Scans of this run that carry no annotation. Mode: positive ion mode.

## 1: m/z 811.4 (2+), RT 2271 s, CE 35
mass|Intensity
666.0|18
680.1|77
681.1|13
722.5|12
723.1|11
727.9|6
736.3|81
737.0|100
788.1|29
788.9|7
793.2|9
794.0|7
1065.5|11
1066.5|6
1164.6|23
1165.6|18
1221.6|9
1222.6|6

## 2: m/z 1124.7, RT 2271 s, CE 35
mass|Intensity
994.6|7
995.7|7
1038.6|5
1065.6|77
1066.6|100
1096.6|4
1105.7|19
1106.7|27

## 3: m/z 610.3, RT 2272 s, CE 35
mass|Intensity
195.1|14
236.2|7
365.2|11
366.2|4
368.2|11
397.3|100
398.3|26
436.2|15
448.2|96
449.2|24
577.3|24
578.3|9

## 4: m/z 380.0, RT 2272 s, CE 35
mass|Intensity
311.9|100

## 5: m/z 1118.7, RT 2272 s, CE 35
mass|Intensity
662.5|35
729.5|31
777.3|24
791.4|67
832.7|35
852.2|33
870.4|74
990.5|44
1000.0|69
1059.3|52
1060.6|64
1100.8|30
1101.8|100

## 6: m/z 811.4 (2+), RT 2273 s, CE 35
mass|Intensity
665.9|12
666.5|13
679.8|45
680.5|56
722.7|24
727.8|9
736.3|92
737.0|100
788.0|24
788.9|9
793.4|20
801.7|8
1065.5|11
1164.5|29
1165.6|20
1166.7|7
1221.6|10
1222.6|11

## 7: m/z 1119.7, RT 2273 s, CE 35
mass|Intensity
436.6|14
616.3|21
648.6|24
649.4|15
706.7|25
777.5|30
810.5|100
828.4|21
840.9|35
862.8|10
925.8|16
939.5|11
954.4|16
957.5|39
992.3|19
1008.8|15
1091.4|11
1101.7|18

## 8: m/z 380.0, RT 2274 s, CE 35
mass|Intensity
312.0|100

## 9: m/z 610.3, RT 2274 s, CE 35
mass|Intensity
195.1|15
236.2|7
365.2|12
368.2|11
397.3|100
398.3|26
436.1|13
448.3|94
449.2|24
577.3|21
578.3|8

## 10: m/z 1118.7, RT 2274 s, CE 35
mass|Intensity
430.2|22
636.3|40
731.3|49
794.2|62
956.3|60
989.3|8
994.9|41
1091.8|100
1100.2|11

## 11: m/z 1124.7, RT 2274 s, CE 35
mass|Intensity
994.6|7
995.6|8
1065.7|100
1066.6|89
1105.7|23
1106.6|22

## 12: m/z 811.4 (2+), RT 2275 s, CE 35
mass|Intensity
665.8|4
666.5|8
680.1|51
681.0|17
722.4|5
723.1|12
736.7|100
737.4|26
788.2|17
793.2|7
1065.5|7
1066.5|6
1164.6|15
1165.5|15
1221.5|5
1222.6|8

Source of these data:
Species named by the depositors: Brassica oleracea var. capitata
Instrument: LTQ-FT (Thermo Fisher Scientific)
Sample: cultivar: YR Seisyun; organism: Brassica oleracea var. capitata; treatment: 0t compost; tissue: leaf
Study: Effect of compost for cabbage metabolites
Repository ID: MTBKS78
